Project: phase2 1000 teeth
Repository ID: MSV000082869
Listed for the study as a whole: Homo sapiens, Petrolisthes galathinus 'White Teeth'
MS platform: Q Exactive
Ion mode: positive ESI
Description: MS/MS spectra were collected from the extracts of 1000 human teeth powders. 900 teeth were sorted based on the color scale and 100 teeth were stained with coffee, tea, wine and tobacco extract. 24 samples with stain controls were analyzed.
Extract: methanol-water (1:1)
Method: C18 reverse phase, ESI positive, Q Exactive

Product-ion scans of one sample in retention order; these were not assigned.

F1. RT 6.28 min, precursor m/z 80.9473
top, >60%:
80.9474
mid, 5-25%:
79.0538

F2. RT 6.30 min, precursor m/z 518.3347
top, >60%:
375.1690
high, 25-60%:
319.1065, 431.2309, 487.2933
mid, 5-25%:
263.0442, 518.3345

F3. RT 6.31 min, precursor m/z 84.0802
top, >60%:
84.0438, 84.0803
high, 25-60%:
84.0552
mid, 5-25%:
84.0633

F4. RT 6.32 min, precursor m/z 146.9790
top, >60%:
123.9634
mid, 5-25%:
105.9529, 146.9791

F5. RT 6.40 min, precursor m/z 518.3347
top, >60%:
375.1689
high, 25-60%:
319.1064, 431.2307, 487.2929
mid, 5-25%:
263.0443, 518.3347

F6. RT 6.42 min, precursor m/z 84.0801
top, >60%:
84.0439, 84.0802
high, 25-60%:
84.0549
mid, 5-25%:
84.0632

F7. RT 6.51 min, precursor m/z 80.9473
top, >60%:
80.9473
low, <5%:
79.0533

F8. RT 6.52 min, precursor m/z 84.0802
top, >60%:
84.0438, 84.0802
mid, 5-25%:
84.0551, 84.0632

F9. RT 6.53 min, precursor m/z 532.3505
top, >60%:
375.1688
high, 25-60%:
319.1064, 431.2310, 487.2926
mid, 5-25%:
263.0446, 532.3505
low, <5%:
119.0845

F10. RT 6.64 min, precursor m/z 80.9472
top, >60%:
80.9473
mid, 5-25%:
79.0537

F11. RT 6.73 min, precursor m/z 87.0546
top, >60%:
87.0547
mid, 5-25%:
87.0625, 87.0910

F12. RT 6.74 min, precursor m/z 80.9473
top, >60%:
80.9473, 81.0442
mid, 5-25%:
81.0524, 81.0691

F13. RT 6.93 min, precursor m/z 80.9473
top, >60%:
80.9473, 81.0441
mid, 5-25%:
81.0523

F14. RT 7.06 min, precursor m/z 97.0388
top, >60%:
97.0389
mid, 5-25%:
80.0126

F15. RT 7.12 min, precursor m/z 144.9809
top, >60%:
121.9651
mid, 5-25%:
103.9546, 144.9809

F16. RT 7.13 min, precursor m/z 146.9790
top, >60%:
123.9634
mid, 5-25%:
105.9529, 146.9791

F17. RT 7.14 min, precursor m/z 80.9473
top, >60%:
80.9473, 81.0443
mid, 5-25%:
81.0522

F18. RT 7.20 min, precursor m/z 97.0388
top, >60%:
97.0389
mid, 5-25%:
80.0126

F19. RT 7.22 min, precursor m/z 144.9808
top, >60%:
121.9651
mid, 5-25%:
103.9546, 144.9809

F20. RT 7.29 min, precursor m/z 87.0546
top, >60%:
87.0548
low, <5%:
79.9295

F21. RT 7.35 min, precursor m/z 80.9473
top, >60%:
80.9473
mid, 5-25%:
77.2004

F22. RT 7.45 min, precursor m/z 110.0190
top, >60%:
87.0033
mid, 5-25%:
77.9982, 96.0085

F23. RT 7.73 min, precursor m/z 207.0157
top, >60%:
115.9631
high, 25-60%:
133.9734
mid, 5-25%:
156.9890, 165.9897, 184.0001
low, <5%:
116.9708, 165.1118

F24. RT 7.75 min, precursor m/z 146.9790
top, >60%:
123.9633
mid, 5-25%:
105.9528, 146.9790

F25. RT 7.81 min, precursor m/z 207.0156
top, >60%:
115.9631
high, 25-60%:
133.9735
mid, 5-25%:
116.9711, 156.9892, 165.9897, 184.0000
low, <5%:
207.0166

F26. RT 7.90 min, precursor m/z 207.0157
top, >60%:
115.9631
high, 25-60%:
133.9735
mid, 5-25%:
116.9710, 156.9898, 165.9892, 183.9998

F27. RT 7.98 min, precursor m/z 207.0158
top, >60%:
115.9631
high, 25-60%:
133.9735
mid, 5-25%:
116.9712, 156.9894, 165.9897, 184.0001

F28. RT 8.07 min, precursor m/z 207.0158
top, >60%:
115.9632
high, 25-60%:
133.9735
mid, 5-25%:
116.9710, 156.9895, 165.9899, 183.9998

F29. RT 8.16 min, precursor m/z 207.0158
top, >60%:
115.9632
high, 25-60%:
133.9735
mid, 5-25%:
156.9897, 165.9895, 183.9995
low, <5%:
116.9707

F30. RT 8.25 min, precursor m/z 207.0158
top, >60%:
115.9631
high, 25-60%:
133.9735
mid, 5-25%:
156.9902, 165.9897, 184.0001
low, <5%:
116.9708
